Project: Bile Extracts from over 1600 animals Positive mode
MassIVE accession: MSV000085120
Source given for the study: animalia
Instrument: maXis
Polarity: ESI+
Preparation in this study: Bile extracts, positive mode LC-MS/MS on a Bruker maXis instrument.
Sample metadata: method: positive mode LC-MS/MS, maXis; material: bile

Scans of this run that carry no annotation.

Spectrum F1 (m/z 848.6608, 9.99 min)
BEGIN PEAKS
124.095(40)
158.964(71)
200.947(73)
216.921(136)
218.922(38)
226.947(324)
244.978(46)
270.970(34)
294.937(30)
312.046(44)
336.924(50)
352.897(59)
362.904(34)
476.706(31)
478.842(31)
514.850(31)
542.485(58)
599.963(32)
666.432(38)
666.476(32)
714.592(45)
848.654(1000)
END PEAKS

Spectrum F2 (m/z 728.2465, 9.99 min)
BEGIN PEAKS
135.006(56)
158.960(87)
184.078(62)
216.929(76)
218.916(92)
226.950(282)
270.975(76)
542.495(215)
543.411(54)
543.493(115)
666.474(330)
667.463(72)
667.495(108)
668.509(57)
685.323(124)
685.436(1000)
686.329(89)
686.438(530)
687.451(207)
725.505(78)
725.561(159)
726.571(86)
END PEAKS

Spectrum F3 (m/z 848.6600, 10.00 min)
BEGIN PEAKS
135.007(18)
158.966(47)
167.066(13)
200.954(27)
216.922(39)
226.946(124)
243.945(21)
244.992(12)
253.122(14)
270.969(29)
314.988(13)
317.202(18)
328.879(16)
336.919(16)
356.909(13)
410.794(14)
420.886(23)
422.945(16)
542.484(24)
666.483(13)
792.980(12)
848.657(1000)
END PEAKS

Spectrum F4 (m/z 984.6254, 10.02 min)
BEGIN PEAKS
158.963(124)
200.956(83)
216.911(53)
226.951(402)
262.941(48)
270.975(58)
303.940(44)
336.927(46)
362.932(80)
404.913(80)
420.852(45)
480.836(52)
488.869(47)
666.491(78)
848.403(63)
848.520(104)
848.654(1000)
849.406(47)
849.540(58)
849.666(443)
850.665(187)
851.676(46)
END PEAKS

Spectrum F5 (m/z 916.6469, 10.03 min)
BEGIN PEAKS
134.998(56)
158.968(61)
183.056(21)
200.954(45)
216.925(37)
226.950(161)
270.974(43)
313.002(29)
404.909(26)
412.021(21)
472.898(26)
558.931(24)
666.460(30)
666.484(36)
725.544(34)
848.663(1000)
848.825(21)
849.458(26)
849.655(469)
850.663(181)
870.604(62)
871.594(22)
END PEAKS

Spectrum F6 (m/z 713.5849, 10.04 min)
BEGIN PEAKS
135.002(55)
139.024(52)
158.963(110)
176.065(64)
204.208(52)
218.923(69)
226.950(203)
243.933(76)
270.880(47)
270.970(42)
310.001(52)
317.208(1000)
318.205(244)
326.015(52)
438.274(46)
465.244(48)
561.380(43)
711.535(47)
713.585(338)
END PEAKS

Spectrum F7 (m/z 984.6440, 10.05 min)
BEGIN PEAKS
190.919(28)
200.958(48)
216.923(94)
218.925(42)
226.947(104)
270.955(30)
286.899(29)
336.936(34)
352.877(30)
362.919(58)
404.899(29)
430.917(49)
448.953(32)
542.480(35)
726.574(45)
848.434(33)
848.507(93)
848.662(1000)
849.516(62)
849.652(470)
850.666(192)
851.639(30)
END PEAKS

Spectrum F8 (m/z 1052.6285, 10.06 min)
BEGIN PEAKS
160.973(76)
200.950(93)
216.923(149)
226.926(96)
226.954(419)
286.913(78)
294.939(114)
336.922(93)
362.940(84)
412.865(65)
430.915(93)
440.909(84)
472.929(89)
540.891(82)
848.545(137)
848.666(1000)
849.666(475)
850.671(105)
852.635(69)
870.648(262)
871.683(80)
872.684(93)
END PEAKS

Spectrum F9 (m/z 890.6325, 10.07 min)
BEGIN PEAKS
158.962(138)
200.953(47)
216.923(66)
226.951(294)
229.070(43)
270.978(60)
348.983(45)
362.926(92)
401.299(43)
410.795(40)
420.861(39)
430.892(61)
616.792(40)
822.394(46)
822.436(66)
822.644(1000)
823.435(47)
823.474(64)
823.653(463)
824.635(113)
825.654(74)
845.634(41)
END PEAKS

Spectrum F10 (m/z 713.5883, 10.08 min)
BEGIN PEAKS
135.001(50)
147.110(48)
151.020(46)
158.964(76)
191.181(45)
216.890(48)
216.924(134)
218.929(83)
226.953(238)
233.913(65)
236.990(46)
315.008(66)
317.117(58)
317.209(1000)
318.209(198)
319.226(52)
374.238(46)
488.847(45)
711.383(59)
713.592(498)
END PEAKS

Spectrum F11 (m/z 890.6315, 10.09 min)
BEGIN PEAKS
135.009(44)
158.961(76)
216.899(52)
216.920(70)
218.917(51)
218.972(40)
226.947(215)
227.959(70)
270.980(47)
300.177(42)
336.904(49)
352.905(41)
391.374(41)
420.888(47)
767.028(49)
822.529(146)
822.650(1000)
823.524(53)
823.648(459)
824.603(53)
824.671(110)
844.581(51)
END PEAKS

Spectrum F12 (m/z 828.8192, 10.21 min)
BEGIN PEAKS
158.961(301)
200.950(185)
216.922(755)
218.920(121)
226.955(1000)
252.225(91)
264.266(370)
270.982(86)
282.282(110)
284.911(189)
294.928(110)
352.853(146)
352.900(430)
354.895(102)
362.922(113)
420.890(121)
421.215(99)
430.891(95)
488.873(88)
628.625(142)
824.638(100)
825.641(82)
END PEAKS

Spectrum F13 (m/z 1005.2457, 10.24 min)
BEGIN PEAKS
158.965(135)
200.952(29)
226.949(449)
227.951(35)
243.943(32)
270.984(34)
294.939(48)
329.246(23)
362.909(54)
362.934(82)
373.095(22)
420.862(23)
430.858(32)
430.908(45)
462.860(35)
498.899(24)
514.885(23)
822.619(21)
865.707(39)
1002.966(52)
1003.245(1000)
1005.248(953)
END PEAKS

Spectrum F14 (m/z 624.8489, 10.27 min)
BEGIN PEAKS
135.005(58)
158.962(324)
200.955(135)
216.921(379)
217.081(61)
218.920(167)
226.951(488)
354.880(50)
393.970(123)
413.981(64)
415.978(52)
455.991(56)
475.986(48)
477.989(84)
493.986(47)
540.006(195)
558.015(80)
621.911(105)
622.029(1000)
622.905(55)
622.988(79)
623.037(192)
END PEAKS

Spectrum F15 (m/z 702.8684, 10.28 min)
BEGIN PEAKS
158.963(249)
184.072(728)
185.077(28)
186.067(23)
200.951(22)
226.949(1000)
294.940(29)
317.212(35)
362.928(87)
430.919(25)
END PEAKS

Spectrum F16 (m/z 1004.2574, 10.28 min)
BEGIN PEAKS
158.964(183)
200.950(99)
216.925(64)
226.953(1000)
227.940(61)
250.183(63)
270.980(95)
294.944(78)
354.899(84)
357.062(74)
362.921(218)
394.841(58)
394.886(107)
430.904(114)
462.878(71)
464.916(66)
472.880(56)
540.892(54)
704.973(57)
804.811(58)
848.635(61)
1004.252(820)
END PEAKS

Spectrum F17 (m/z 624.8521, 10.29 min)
BEGIN PEAKS
158.963(273)
200.952(85)
216.921(418)
218.909(60)
226.951(458)
274.931(85)
311.923(39)
329.964(38)
351.959(40)
352.955(58)
354.905(38)
393.976(49)
413.978(38)
475.993(43)
477.964(68)
477.987(73)
494.000(42)
539.962(54)
540.001(144)
558.019(66)
622.023(1000)
623.039(202)
END PEAKS

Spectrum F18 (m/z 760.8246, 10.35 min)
BEGIN PEAKS
158.962(217)
200.950(133)
216.922(442)
218.915(120)
226.951(1000)
227.954(36)
270.975(44)
284.910(68)
287.025(37)
294.928(60)
295.940(35)
324.878(35)
352.895(175)
354.897(72)
362.887(37)
362.929(59)
404.906(44)
420.890(39)
556.850(44)
625.806(42)
691.461(37)
693.534(53)
END PEAKS

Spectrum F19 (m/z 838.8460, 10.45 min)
BEGIN PEAKS
134.984(37)
158.961(118)
200.950(54)
200.975(25)
216.916(22)
226.889(29)
226.951(1000)
227.943(41)
270.984(32)
294.895(27)
294.941(76)
336.935(21)
362.921(350)
363.915(45)
430.855(32)
430.902(217)
484.327(23)
498.911(48)
566.886(23)
836.485(26)
836.658(361)
END PEAKS

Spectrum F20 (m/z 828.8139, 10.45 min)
BEGIN PEAKS
135.003(145)
158.962(368)
161.015(65)
200.955(124)
216.921(469)
218.913(193)
226.949(1000)
227.953(64)
270.972(139)
285.006(108)
336.922(84)
352.900(338)
354.891(93)
362.897(86)
362.922(88)
362.950(63)
382.894(58)
420.895(140)
422.878(116)
430.903(74)
437.183(65)
488.849(85)
END PEAKS

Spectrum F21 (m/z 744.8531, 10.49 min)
BEGIN PEAKS
135.002(320)
158.966(134)
200.949(1000)
201.964(82)
203.010(68)
216.925(183)
226.869(61)
226.950(483)
244.988(68)
268.940(93)
269.996(63)
270.975(596)
284.971(73)
285.055(61)
336.926(255)
349.237(152)
362.921(74)
402.942(68)
404.072(80)
404.914(60)
430.921(64)
742.557(88)
END PEAKS

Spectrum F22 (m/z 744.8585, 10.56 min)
BEGIN PEAKS
132.991(67)
135.002(204)
158.966(148)
175.134(69)
200.952(1000)
202.990(70)
216.921(84)
226.955(287)
268.951(49)
270.924(54)
270.976(364)
272.976(48)
315.008(47)
336.925(333)
341.007(72)
349.238(63)
350.231(66)
404.870(57)
404.922(49)
472.888(65)
526.369(54)
674.661(51)
END PEAKS

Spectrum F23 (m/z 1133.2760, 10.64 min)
BEGIN PEAKS
158.960(125)
167.055(149)
226.950(607)
239.079(180)
241.079(78)
270.988(74)
355.076(196)
356.062(83)
357.060(76)
359.043(102)
360.019(77)
362.925(150)
420.880(156)
431.082(84)
433.069(73)
503.101(72)
634.861(87)
666.487(89)
692.819(90)
725.503(90)
725.565(88)
1133.278(1000)
END PEAKS

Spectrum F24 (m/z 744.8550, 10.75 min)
BEGIN PEAKS
135.000(554)
158.965(156)
200.952(1000)
226.949(493)
268.922(57)
268.951(91)
270.934(103)
270.974(539)
276.923(51)
294.902(54)
294.945(106)
299.919(48)
336.846(56)
336.922(388)
362.920(54)
404.869(51)
404.920(97)
406.956(66)
430.923(67)
540.944(51)
544.261(72)
730.543(50)
END PEAKS

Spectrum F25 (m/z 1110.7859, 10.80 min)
BEGIN PEAKS
158.962(161)
200.952(123)
216.924(79)
226.949(1000)
270.974(126)
294.919(99)
294.938(130)
336.923(65)
362.924(614)
363.934(67)
430.841(145)
430.920(802)
431.905(135)
498.855(76)
498.906(359)
566.886(320)
567.889(87)
634.871(238)
639.100(71)
702.871(134)
770.863(141)
837.685(83)
END PEAKS

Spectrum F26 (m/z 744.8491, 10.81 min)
BEGIN PEAKS
134.963(59)
135.002(308)
158.941(73)
158.963(128)
200.951(854)
216.916(77)
226.949(499)
265.947(77)
268.964(53)
269.986(66)
270.977(1000)
296.986(54)
336.879(56)
336.930(342)
338.968(62)
351.239(137)
380.965(51)
404.893(105)
406.938(93)
423.914(67)
430.895(56)
447.910(52)
END PEAKS

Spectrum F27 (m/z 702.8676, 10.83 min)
BEGIN PEAKS
158.963(210)
184.070(176)
226.951(1000)
227.955(27)
228.946(25)
294.890(20)
294.935(77)
298.023(27)
362.920(84)
430.920(30)
END PEAKS

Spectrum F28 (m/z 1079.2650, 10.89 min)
BEGIN PEAKS
158.955(157)
216.888(67)
218.921(112)
226.949(570)
270.978(138)
281.067(61)
294.947(76)
313.937(83)
352.879(63)
362.875(67)
362.926(149)
430.914(325)
437.192(85)
464.898(152)
466.905(64)
472.900(67)
488.875(63)
498.909(123)
532.878(63)
582.864(65)
1076.979(83)
1077.266(1000)
END PEAKS

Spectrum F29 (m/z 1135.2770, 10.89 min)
BEGIN PEAKS
134.996(88)
158.961(99)
167.050(69)
226.949(475)
226.981(54)
227.958(73)
239.097(107)
270.984(122)
294.916(79)
336.916(109)
362.927(179)
402.974(85)
420.765(54)
420.885(67)
430.918(106)
488.872(78)
542.930(59)
692.840(64)
725.558(105)
1133.070(116)
1133.278(639)
1135.276(1000)
END PEAKS

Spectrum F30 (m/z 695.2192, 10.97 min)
BEGIN PEAKS
134.999(80)
158.965(112)
172.976(54)
200.948(161)
216.920(262)
218.920(151)
226.951(1000)
270.966(102)
284.913(65)
286.032(73)
294.927(54)
311.275(99)
329.229(56)
352.895(114)
357.008(60)
362.932(116)
373.200(54)
420.878(87)
421.233(80)
422.884(91)
430.915(59)
629.009(63)
END PEAKS

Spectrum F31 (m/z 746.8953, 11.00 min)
BEGIN PEAKS
135.000(475)
158.963(164)
200.952(454)
202.988(68)
216.914(62)
226.914(80)
226.948(341)
269.948(58)
270.978(1000)
271.980(63)
294.952(55)
320.860(70)
322.978(55)
336.867(68)
336.931(402)
351.255(68)
362.922(73)
397.738(55)
404.926(100)
406.952(122)
430.898(67)
437.739(70)
END PEAKS

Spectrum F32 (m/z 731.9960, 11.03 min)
BEGIN PEAKS
120.981(54)
158.962(216)
184.072(87)
226.947(1000)
270.974(90)
294.934(171)
322.976(58)
324.897(72)
326.225(60)
326.940(98)
362.888(70)
362.925(276)
392.845(54)
392.880(102)
430.908(70)
460.805(71)
660.587(93)
661.616(62)
END PEAKS

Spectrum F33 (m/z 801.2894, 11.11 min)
BEGIN PEAKS
158.962(88)
200.947(59)
226.951(1000)
227.946(55)
255.971(45)
256.957(67)
270.977(175)
294.934(157)
325.210(44)
326.928(45)
336.933(54)
362.917(195)
392.895(81)
396.896(50)
404.917(71)
430.918(272)
462.873(47)
474.933(59)
528.861(44)
540.376(45)
608.863(45)
END PEAKS

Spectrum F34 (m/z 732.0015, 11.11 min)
BEGIN PEAKS
120.983(66)
158.964(97)
184.076(151)
200.951(161)
216.918(63)
226.863(59)
226.950(1000)
256.915(46)
270.964(56)
294.937(131)
311.929(62)
321.828(45)
362.918(210)
417.179(45)
430.893(68)
430.918(119)
460.861(68)
464.998(47)
528.865(75)
662.547(49)
729.598(52)
END PEAKS

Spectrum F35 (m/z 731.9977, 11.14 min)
BEGIN PEAKS
134.998(52)
158.966(152)
184.074(99)
226.876(63)
226.948(1000)
256.950(55)
267.177(51)
270.966(67)
284.002(49)
294.938(84)
296.938(51)
314.962(53)
322.963(54)
362.915(140)
363.926(53)
392.868(50)
430.911(52)
661.561(52)
END PEAKS

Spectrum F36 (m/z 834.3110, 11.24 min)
BEGIN PEAKS
135.005(68)
158.964(139)
200.949(116)
226.951(1000)
270.968(107)
271.977(78)
290.962(52)
294.944(204)
338.968(65)
358.993(78)
362.843(61)
362.879(134)
362.925(831)
370.059(52)
405.963(57)
423.871(52)
430.907(499)
498.897(202)
566.835(63)
566.888(101)
634.825(55)
END PEAKS

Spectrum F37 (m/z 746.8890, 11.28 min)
BEGIN PEAKS
134.012(69)
135.001(546)
158.964(130)
162.050(61)
200.952(483)
202.983(64)
226.947(624)
255.978(69)
270.005(108)
270.977(1000)
271.952(70)
271.980(88)
272.955(59)
292.949(54)
294.949(70)
336.928(308)
338.996(52)
342.019(62)
362.922(59)
404.892(67)
406.956(82)
612.585(52)
END PEAKS

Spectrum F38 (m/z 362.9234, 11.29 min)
BEGIN PEAKS
123.406(49)
158.963(1000)
226.947(214)
361.140(227)
END PEAKS

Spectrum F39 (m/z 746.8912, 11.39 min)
BEGIN PEAKS
135.001(414)
158.960(183)
176.062(48)
200.953(381)
202.977(66)
211.051(43)
216.928(48)
226.947(290)
227.953(87)
269.946(46)
270.978(1000)
336.926(179)
340.965(51)
342.052(62)
362.929(58)
378.954(49)
404.912(51)
411.103(57)
430.915(58)
472.867(54)
502.933(43)
544.274(64)
END PEAKS

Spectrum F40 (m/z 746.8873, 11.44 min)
BEGIN PEAKS
132.985(55)
135.002(385)
136.012(116)
158.961(176)
176.072(48)
200.923(68)
200.952(731)
204.067(72)
226.955(270)
268.961(96)
269.994(80)
270.975(1000)
271.982(86)
272.020(47)
294.928(52)
336.863(53)
336.927(332)
341.197(59)
404.918(49)
474.940(86)
END PEAKS

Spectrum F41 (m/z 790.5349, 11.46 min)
BEGIN PEAKS
135.011(62)
158.962(200)
200.954(123)
216.924(89)
226.923(117)
226.950(1000)
243.897(70)
243.937(60)
270.980(218)
311.928(109)
312.039(135)
314.990(65)
362.926(221)
380.948(124)
430.917(101)
447.853(101)
447.905(102)
542.491(109)
634.869(60)
636.895(64)
666.469(154)
725.555(216)
END PEAKS

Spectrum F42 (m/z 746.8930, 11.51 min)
BEGIN PEAKS
134.018(92)
134.976(115)
135.000(350)
158.964(103)
200.950(923)
202.966(55)
202.998(69)
204.980(56)
226.921(135)
226.952(790)
227.213(60)
270.977(1000)
271.984(85)
273.093(68)
294.942(89)
336.928(223)
338.934(62)
362.928(71)
390.975(65)
404.923(58)
406.941(129)
675.539(58)
END PEAKS

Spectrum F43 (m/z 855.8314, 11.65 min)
BEGIN PEAKS
130.166(55)
135.002(208)
175.030(77)
200.949(84)
216.062(64)
226.950(1000)
243.939(158)
244.935(56)
244.979(74)
261.965(56)
270.979(133)
294.937(60)
312.039(120)
315.013(118)
336.925(62)
362.914(214)
378.863(74)
379.917(87)
447.883(110)
498.905(77)
515.876(61)
852.750(74)
END PEAKS

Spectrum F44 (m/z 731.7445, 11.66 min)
BEGIN PEAKS
132.981(55)
134.989(51)
176.018(48)
226.861(50)
226.906(113)
226.950(1000)
234.919(54)
243.957(58)
255.980(57)
256.948(63)
270.940(59)
270.979(84)
294.944(73)
326.910(57)
336.920(48)
362.923(204)
386.167(47)
390.960(61)
392.879(57)
430.893(62)
460.866(69)
687.438(58)
END PEAKS

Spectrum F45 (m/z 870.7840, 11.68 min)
BEGIN PEAKS
135.005(125)
158.963(185)
226.895(44)
226.953(1000)
227.959(70)
270.975(126)
294.930(57)
326.937(44)
350.871(39)
356.062(42)
362.927(224)
392.876(52)
430.914(152)
488.785(35)
566.849(49)
END PEAKS

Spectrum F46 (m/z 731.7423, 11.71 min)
BEGIN PEAKS
120.981(50)
134.998(78)
158.962(203)
184.071(48)
226.952(1000)
256.966(143)
294.918(64)
294.942(112)
320.949(46)
322.970(50)
324.885(63)
326.889(58)
327.233(48)
341.017(46)
342.904(51)
362.925(121)
392.885(52)
393.995(50)
430.913(97)
452.174(50)
459.136(47)
463.197(48)
END PEAKS

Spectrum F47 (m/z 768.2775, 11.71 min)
BEGIN PEAKS
158.963(126)
226.866(27)
226.951(1000)
227.967(20)
270.957(22)
294.936(146)
362.922(366)
430.911(223)
431.938(23)
492.986(21)
498.837(20)
498.878(29)
498.904(41)
566.873(50)
634.890(21)
END PEAKS

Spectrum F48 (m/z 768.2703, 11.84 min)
BEGIN PEAKS
158.964(99)
226.950(1000)
227.959(25)
294.937(115)
358.949(22)
362.922(401)
430.836(31)
430.913(244)
431.922(22)
498.897(68)
566.887(60)
END PEAKS

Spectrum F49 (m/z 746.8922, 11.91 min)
BEGIN PEAKS
134.018(64)
135.002(618)
158.964(162)
200.953(771)
202.990(55)
226.948(414)
268.940(89)
268.964(87)
270.899(58)
270.974(1000)
272.002(58)
272.981(62)
296.983(53)
336.878(69)
336.928(172)
336.997(61)
338.944(58)
362.888(55)
362.921(63)
406.929(136)
472.910(81)
474.937(69)
END PEAKS

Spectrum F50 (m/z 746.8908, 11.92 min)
BEGIN PEAKS
134.006(57)
135.002(427)
158.959(136)
200.951(652)
201.952(55)
202.979(104)
226.949(594)
270.975(1000)
271.313(53)
294.936(63)
319.206(93)
336.919(212)
337.929(58)
338.920(63)
340.965(68)
349.229(68)
404.973(71)
406.955(77)
408.951(66)
472.893(81)
483.951(57)
END PEAKS

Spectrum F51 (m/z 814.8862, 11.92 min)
BEGIN PEAKS
135.001(354)
158.956(116)
175.039(59)
184.073(116)
200.951(267)
202.988(51)
203.180(55)
226.949(451)
268.966(62)
269.961(72)
269.998(54)
270.893(55)
270.975(1000)
294.935(71)
336.922(71)
338.937(95)
338.964(108)
362.923(74)
378.949(51)
404.903(116)
430.912(96)
474.911(57)
END PEAKS

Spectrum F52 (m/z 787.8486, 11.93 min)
BEGIN PEAKS
135.004(70)
158.963(286)
175.031(48)
176.056(46)
200.933(43)
200.960(107)
216.920(70)
226.914(56)
226.950(1000)
227.939(47)
228.954(47)
243.941(240)
244.976(80)
270.973(108)
294.943(89)
310.992(58)
312.034(54)
336.937(51)
362.929(82)
379.934(56)
430.908(64)
516.986(46)
END PEAKS

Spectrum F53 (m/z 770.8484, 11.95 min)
BEGIN PEAKS
158.962(128)
226.888(25)
226.949(1000)
227.953(27)
228.954(20)
294.933(91)
362.921(182)
430.913(65)
END PEAKS

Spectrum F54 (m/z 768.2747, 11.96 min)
BEGIN PEAKS
158.961(110)
226.880(22)
226.947(1000)
227.952(30)
270.983(20)
294.936(119)
362.924(450)
363.915(29)
430.910(336)
431.906(34)
498.894(107)
566.888(26)
END PEAKS

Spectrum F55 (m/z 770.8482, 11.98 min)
BEGIN PEAKS
158.961(175)
226.948(1000)
227.951(33)
294.935(88)
362.918(129)
430.911(48)
END PEAKS

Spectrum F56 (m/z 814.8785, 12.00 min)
BEGIN PEAKS
135.002(450)
158.959(203)
200.952(413)
226.947(696)
227.956(88)
269.943(55)
269.986(91)
270.974(1000)
271.983(121)
294.940(67)
336.924(167)
338.984(53)
362.874(63)
362.918(128)
404.909(73)
405.965(59)
406.920(134)
409.035(61)
430.916(137)
460.868(56)
474.921(81)
498.886(69)
END PEAKS

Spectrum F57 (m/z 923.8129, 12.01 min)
BEGIN PEAKS
158.962(284)
200.954(137)
226.902(77)
226.952(1000)
243.945(181)
244.979(58)
294.931(101)
308.016(61)
311.924(58)
312.044(85)
313.047(68)
362.915(146)
379.917(142)
404.979(62)
430.900(141)
446.978(116)
447.904(160)
515.874(84)
516.912(81)
517.007(58)
584.934(77)
616.485(69)
END PEAKS

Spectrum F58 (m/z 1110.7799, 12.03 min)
BEGIN PEAKS
158.961(129)
226.950(933)
227.948(57)
270.977(90)
294.939(168)
362.850(52)
362.924(583)
430.811(80)
430.913(1000)
431.925(88)
432.923(98)
437.183(57)
498.890(399)
499.888(58)
566.819(69)
566.893(271)
567.872(65)
634.854(163)
702.866(112)
770.860(187)
771.839(52)
838.830(74)
END PEAKS

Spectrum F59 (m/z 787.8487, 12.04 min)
BEGIN PEAKS
107.962(65)
135.000(112)
158.953(61)
158.971(103)
176.064(84)
184.075(42)
200.956(47)
226.949(1000)
243.943(133)
244.978(100)
270.972(60)
294.938(50)
311.913(50)
312.052(74)
340.054(38)
362.920(78)
378.914(38)
379.918(104)
380.951(53)
447.905(40)
462.874(42)
514.878(49)
END PEAKS

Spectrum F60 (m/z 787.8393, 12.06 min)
BEGIN PEAKS
107.961(90)
135.002(103)
158.963(172)
175.043(68)
176.041(98)
184.075(61)
200.946(233)
226.949(1000)
227.942(116)
243.943(268)
270.966(167)
294.932(108)
310.920(89)
311.012(69)
312.042(124)
313.032(79)
314.982(66)
336.917(100)
362.925(235)
379.918(141)
430.907(100)
447.904(100)
END PEAKS

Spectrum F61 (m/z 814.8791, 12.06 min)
BEGIN PEAKS
109.103(57)
134.995(174)
158.961(82)
176.051(54)
184.072(162)
200.882(62)
200.948(344)
204.067(73)
226.953(688)
270.940(130)
270.974(1000)
271.965(62)
294.944(60)
336.917(159)
338.968(111)
362.934(173)
404.910(60)
406.928(88)
406.965(87)
430.921(87)
472.895(98)
498.904(70)
END PEAKS

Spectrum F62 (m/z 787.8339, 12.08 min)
BEGIN PEAKS
107.963(95)
124.063(65)
134.999(120)
158.962(271)
162.049(77)
184.067(117)
200.927(75)
200.947(134)
226.949(1000)
242.937(82)
243.935(249)
244.978(87)
270.978(139)
294.931(132)
311.914(72)
312.035(76)
336.932(94)
362.931(97)
379.911(237)
380.955(78)
430.897(128)
447.887(136)
END PEAKS

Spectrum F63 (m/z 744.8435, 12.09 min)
BEGIN PEAKS
135.000(277)
136.003(51)
158.961(194)
198.972(55)
200.950(1000)
201.951(101)
202.990(108)
203.019(49)
213.009(71)
218.921(60)
226.952(645)
228.929(59)
243.947(73)
268.939(73)
269.981(52)
270.910(56)
270.977(795)
288.064(51)
301.207(70)
336.921(200)
404.913(98)
480.267(48)
END PEAKS
